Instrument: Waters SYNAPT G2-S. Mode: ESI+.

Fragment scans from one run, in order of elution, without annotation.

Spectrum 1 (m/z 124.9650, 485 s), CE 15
102.672, 100.00

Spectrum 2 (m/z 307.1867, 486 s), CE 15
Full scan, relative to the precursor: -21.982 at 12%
108.046, 100.00 | 111.057, 15.12 | 115.058, 8.87 | 134.066, 9.36 | 135.981, 20.34 |
143.053, 10.35 | 154.061, 12.00 | 156.009, 9.91 | 156.078, 92.82 | 173.057, 27.64 |
201.047, 8.34 | 206.093, 7.30 | 207.071, 8.34 | 227.883, 7.30 | 245.103, 14.09 |
289.774, 7.30

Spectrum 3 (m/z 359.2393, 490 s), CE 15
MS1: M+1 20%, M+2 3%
105.018, 1.34 | 139.959, 1.07 | 180.031, 0.88 | 184.097, 1.49 | 188.225, 1.07 |
191.036, 1.23 | 193.129, 1.26 | 200.924, 1.03 | 201.121, 0.88 | 211.881, 0.88 |
225.230, 0.92 | 229.261, 1.03 | 230.193, 0.92 | 231.760, 1.19 | 237.958, 1.38 |
238.882, 1.53 | 240.873, 1.46 | 253.953, 1.07 | 260.052, 2.11 | 265.261, 1.00 |
267.990, 1.65 | 279.004, 1.11 | 301.239, 0.84 | 310.724, 1.76 | 312.843, 0.92 |
315.955, 0.92 | 322.328, 1.15 | 328.115, 1.69 | 328.930, 1.00 | 333.066, 1.65 |
340.945, 1.03 | 342.925, 2.19 | 345.834, 1.11 | 347.775, 1.42 | 350.250, 1.00 |
359.238, 100.00

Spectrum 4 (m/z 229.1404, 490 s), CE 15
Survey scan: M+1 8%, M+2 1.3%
105.069, 31.35 | 113.073, 25.37 | 117.069, 47.75 | 128.059, 62.70 | 145.077, 31.35 |
150.948, 20.90 | 151.044, 47.75 | 156.092, 43.29 | 187.111, 35.82 | 199.998, 29.86 |
214.075, 32.84 | 229.140, 100.00

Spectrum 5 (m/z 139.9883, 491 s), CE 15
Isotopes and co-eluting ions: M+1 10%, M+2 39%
140.082, 100.00

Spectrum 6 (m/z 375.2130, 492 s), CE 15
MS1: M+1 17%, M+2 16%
112.100, 46.34 | 133.102, 36.18 | 176.008, 31.91 | 305.148, 31.91 | 315.927, 59.57 |
335.696, 100.00

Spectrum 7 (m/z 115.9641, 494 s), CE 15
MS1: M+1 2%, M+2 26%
101.585, 31.59 | 111.105, 100.00

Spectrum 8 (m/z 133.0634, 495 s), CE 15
100.957, 100.00 | 101.957, 93.75

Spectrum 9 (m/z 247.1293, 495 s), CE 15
129.005, 87.50 | 174.043, 87.50 | 191.003, 100.00 | 199.043, 75.00

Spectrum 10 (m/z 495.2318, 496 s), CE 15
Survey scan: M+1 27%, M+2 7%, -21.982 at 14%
125.078, 15.52 | 141.028, 15.52 | 162.937, 17.81 | 164.006, 25.85 | 169.207, 18.40 |
174.047, 24.71 | 174.112, 19.54 | 174.208, 18.40 | 219.977, 20.12 | 236.147, 27.00 |
242.925, 20.12 | 261.200, 19.54 | 292.141, 16.09 | 293.310, 16.66 | 300.139, 18.97 |
308.030, 16.09 | 311.077, 18.40 | 320.961, 17.81 | 323.893, 18.40 | 339.143, 21.84 |
345.749, 18.97 | 356.024, 29.32 | 359.418, 17.24 | 361.804, 16.66 | 373.001, 19.54 |
393.907, 18.40 | 396.225, 21.26 | 396.387, 23.56 | 397.154, 21.26 | 404.987, 19.54 |
414.295, 28.74 | 448.417, 18.40 | 472.504, 39.65 | 472.875, 39.09 | 482.785, 41.38 |
495.235, 100.00

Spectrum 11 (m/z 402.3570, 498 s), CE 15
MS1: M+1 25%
121.088, 100.00 | 212.969, 48.83 | 228.063, 41.87 | 284.261, 34.89 | 287.139, 32.57 |
315.806, 74.41

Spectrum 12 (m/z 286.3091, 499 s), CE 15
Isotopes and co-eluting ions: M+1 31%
107.083, 74.59 | 149.911, 78.11 | 181.883, 96.73 | 184.884, 53.11 | 188.038, 59.34 |
190.087, 56.22 | 190.163, 46.86 | 192.009, 50.00 | 203.987, 100.00 | 253.099, 68.72

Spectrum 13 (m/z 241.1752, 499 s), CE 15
119.112, 69.58 | 172.048, 64.99 | 181.080, 87.50 | 198.100, 45.00 | 199.229, 100.00 |
208.087, 39.99 | 225.102, 54.98

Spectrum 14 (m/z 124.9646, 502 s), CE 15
106.785, 100.00 | 108.980, 68.03

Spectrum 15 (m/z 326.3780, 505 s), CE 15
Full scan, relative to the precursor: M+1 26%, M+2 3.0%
105.069, 22.62 | 107.988, 21.81 | 121.146, 43.63 | 126.169, 42.02 | 143.940, 33.94 |
159.824, 27.47 | 173.975, 23.54 | 173.980, 19.27 | 175.980, 28.27 | 176.980, 18.58 |
177.029, 18.58 | 179.135, 18.58 | 180.121, 27.47 | 181.871, 21.01 | 186.922, 37.96 |
198.216, 21.73 | 208.107, 31.49 | 209.116, 19.38 | 225.773, 24.23 | 238.240, 30.69 |
240.953, 24.23 | 248.781, 24.23 | 253.272, 21.01 | 271.329, 23.43 | 273.114, 29.08 |
276.281, 20.19 | 281.954, 19.38 | 284.105, 21.01 | 290.896, 27.47 | 306.074, 24.23 |
310.091, 37.96 | 311.081, 22.62 | 313.128, 25.85 | 315.025, 21.01 | 322.841, 20.19 |
326.375, 100.00

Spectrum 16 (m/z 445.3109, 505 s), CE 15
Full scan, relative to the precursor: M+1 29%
115.926, 4.91 | 165.090, 5.61 | 181.100, 7.36 | 184.890, 9.81 | 226.962, 9.11 |
230.870, 9.11 | 236.043, 10.86 | 252.848, 8.76 | 261.786, 4.91 | 264.981, 5.96 |
275.317, 5.26 | 291.036, 10.86 | 307.219, 7.36 | 319.191, 9.81 | 319.885, 10.17 |
326.830, 5.26 | 328.307, 4.91 | 346.788, 5.96 | 349.025, 4.44 | 349.035, 8.88 |
350.221, 9.11 | 386.121, 7.71 | 399.854, 5.26 | 401.056, 8.76 | 412.070, 5.96 |
422.049, 8.76 | 441.287, 7.71 | 445.312, 100.00

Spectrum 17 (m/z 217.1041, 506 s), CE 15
105.069, 77.15 | 120.082, 62.84 | 147.013, 74.27 | 148.886, 79.98 | 155.904, 74.27 |
159.082, 100.00 | 161.099, 65.72 | 176.122, 45.70

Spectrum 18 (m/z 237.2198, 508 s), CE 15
124.053, 47.07 | 130.978, 44.12 | 137.852, 44.12 | 140.066, 79.39 | 156.903, 67.63 |
166.093, 47.07 | 175.139, 41.19 | 181.116, 100.00 | 183.226, 41.19 | 195.931, 47.07 |
197.133, 47.07 | 222.053, 52.93 | 237.223, 73.54

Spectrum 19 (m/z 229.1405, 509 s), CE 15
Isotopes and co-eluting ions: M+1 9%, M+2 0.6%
105.071, 19.59 | 106.975, 19.59 | 114.125, 19.51 | 128.890, 24.74 | 136.118, 17.43 |
138.895, 20.62 | 144.810, 16.39 | 145.015, 17.35 | 148.079, 15.47 | 149.068, 15.47 |
149.081, 28.86 | 151.043, 34.01 | 153.836, 35.06 | 167.897, 16.49 | 170.051, 30.93 |
185.782, 57.71 | 185.941, 23.71 | 188.015, 24.74 | 190.153, 38.13 | 191.864, 28.86 |
192.145, 19.59 | 196.934, 23.71 | 198.056, 20.48 | 203.055, 22.68 | 206.113, 25.78 |
206.232, 26.81 | 210.102, 22.68 | 210.904, 14.43 | 212.233, 39.18 | 213.176, 14.43 |
213.911, 18.55 | 219.930, 15.47 | 221.223, 75.24 | 226.136, 31.96 | 229.142, 100.00

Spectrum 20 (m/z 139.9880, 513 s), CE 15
106.922, 43.24 | 119.840, 51.37 | 120.152, 43.24 | 120.891, 40.55 | 125.928, 43.24 |
129.172, 100.00

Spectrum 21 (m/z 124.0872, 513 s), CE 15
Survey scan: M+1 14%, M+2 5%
105.461, 100.00

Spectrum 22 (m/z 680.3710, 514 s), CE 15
166.877, 14.86 | 174.183, 29.71 | 176.002, 14.86 | 184.888, 18.81 | 245.966, 14.86 |
266.126, 14.86 | 281.294, 21.78 | 289.929, 34.67 | 338.915, 29.71 | 341.168, 14.86 |
348.423, 22.78 | 352.792, 16.84 | 404.746, 34.67 | 416.234, 34.67 | 434.871, 18.81 |
442.964, 42.60 | 444.719, 14.86 | 455.045, 18.81 | 457.430, 18.81 | 459.033, 21.78 |
481.207, 82.21 | 496.957, 36.63 | 507.277, 23.77 | 528.206, 14.86 | 573.306, 56.47 |
578.675, 37.62 | 592.515, 16.84 | 597.168, 21.78 | 622.351, 19.81 | 626.923, 14.86 |
651.900, 38.62 | 680.370, 100.00

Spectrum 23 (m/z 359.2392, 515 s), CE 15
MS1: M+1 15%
105.031, 13.55 | 179.083, 8.88 | 259.048, 10.28 | 272.953, 6.54 | 329.978, 10.28 |
359.241, 100.00

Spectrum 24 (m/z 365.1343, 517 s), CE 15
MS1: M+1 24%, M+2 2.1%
122.833, 13.77 | 125.973, 6.74 | 130.956, 5.62 | 153.199, 9.28 | 174.191, 6.46 |
175.153, 7.31 | 179.104, 8.44 | 189.054, 5.34 | 191.105, 6.18 | 223.076, 8.72 |
226.135, 5.62 | 240.266, 9.28 | 247.797, 10.96 | 270.069, 7.87 | 279.057, 6.18 |
285.112, 6.46 | 298.757, 6.18 | 299.220, 5.90 | 299.257, 5.90 | 300.052, 6.74 |
301.888, 5.62 | 304.212, 6.46 | 305.980, 7.87 | 307.379, 9.28 | 307.982, 9.28 |
315.185, 7.59 | 335.672, 8.44 | 337.986, 7.03 | 340.720, 6.46 | 340.875, 6.74 |
343.703, 11.52 | 356.991, 5.62 | 358.975, 8.44 | 359.890, 6.46 | 362.806, 10.40 |
365.135, 100.00

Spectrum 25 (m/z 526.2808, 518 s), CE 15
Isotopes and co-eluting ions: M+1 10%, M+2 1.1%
108.980, 12.60 | 109.100, 32.69 | 238.909, 11.54 | 266.024, 16.03 | 287.977, 23.07 |
288.972, 13.46 | 310.685, 10.89 | 311.148, 10.89 | 322.863, 12.18 | 325.788, 14.75 |
332.331, 22.44 | 333.077, 16.03 | 350.238, 21.15 | 364.202, 32.06 | 366.233, 13.46 |
389.716, 28.20 | 393.954, 20.51 | 401.361, 16.03 | 414.695, 41.02 | 424.994, 12.18 |
425.125, 21.79 | 433.460, 13.46 | 444.966, 21.15 | 447.261, 25.63 | 449.297, 16.66 |
459.712, 11.54 | 489.672, 19.23 | 493.124, 11.54 | 496.986, 12.18 | 497.313, 17.94 |
499.146, 42.31 | 503.204, 18.59 | 509.065, 18.59 | 511.172, 15.38 | 524.249, 13.46 |
526.276, 100.00

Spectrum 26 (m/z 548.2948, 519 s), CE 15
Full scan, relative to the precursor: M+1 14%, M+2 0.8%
196.114, 18.14 | 229.267, 48.39 | 237.114, 21.51 | 270.153, 23.66 | 271.878, 15.05 |
281.700, 33.33 | 290.988, 16.13 | 294.251, 40.87 | 313.247, 23.66 | 331.351, 30.10 |
331.973, 22.58 | 346.778, 25.81 | 354.684, 20.43 | 371.298, 35.47 | 374.912, 19.36 |
378.858, 22.58 | 394.837, 27.95 | 405.795, 15.05 | 406.290, 100.00 | 419.759, 22.58 |
512.154, 52.69 | 513.916, 15.05 | 515.188, 44.09 | 525.680, 15.05

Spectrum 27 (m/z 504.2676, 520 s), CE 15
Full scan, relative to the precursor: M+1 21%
140.959, 33.33 | 188.012, 97.62 | 221.202, 51.09 | 246.081, 48.88 | 290.041, 100.00 |
291.230, 33.33 | 314.801, 42.04 | 322.831, 53.30 | 370.360, 64.44 | 407.406, 62.19 |
412.312, 59.98 | 429.974, 95.51

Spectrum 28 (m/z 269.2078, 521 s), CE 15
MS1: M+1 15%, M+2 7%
132.076, 30.86 | 140.062, 17.02 | 149.058, 62.74 | 165.017, 15.95 | 180.099, 29.79 |
188.085, 23.40 | 226.902, 100.00 | 253.271, 21.28

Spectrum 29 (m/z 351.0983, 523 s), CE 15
124.086, 77.54 | 180.187, 38.77 | 203.161, 51.03 | 217.999, 34.69 | 249.140, 100.00 |
255.939, 30.62 | 256.150, 40.82

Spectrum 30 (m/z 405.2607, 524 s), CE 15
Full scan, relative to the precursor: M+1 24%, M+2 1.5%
119.963, 5.29 | 121.916, 12.19 | 169.874, 5.98 | 176.109, 5.50 | 176.831, 6.90 |
198.220, 9.89 | 209.780, 5.52 | 242.132, 5.98 | 250.121, 8.97 | 275.141, 7.82 |
278.806, 8.51 | 280.042, 6.21 | 289.159, 6.67 | 308.861, 5.75 | 313.902, 8.97 |
314.719, 8.51 | 336.829, 10.86 | 337.328, 8.74 | 342.675, 5.75 | 347.331, 9.89 |
348.294, 12.88 | 354.293, 6.21 | 354.679, 9.43 | 360.263, 6.21 | 367.300, 7.13 |
371.436, 10.58 | 373.909, 5.29 | 374.080, 5.52 | 377.039, 9.20 | 379.782, 8.97 |
384.905, 7.82 | 390.007, 5.98 | 391.354, 9.20 | 393.856, 15.41 | 400.031, 6.90 |
405.260, 100.00
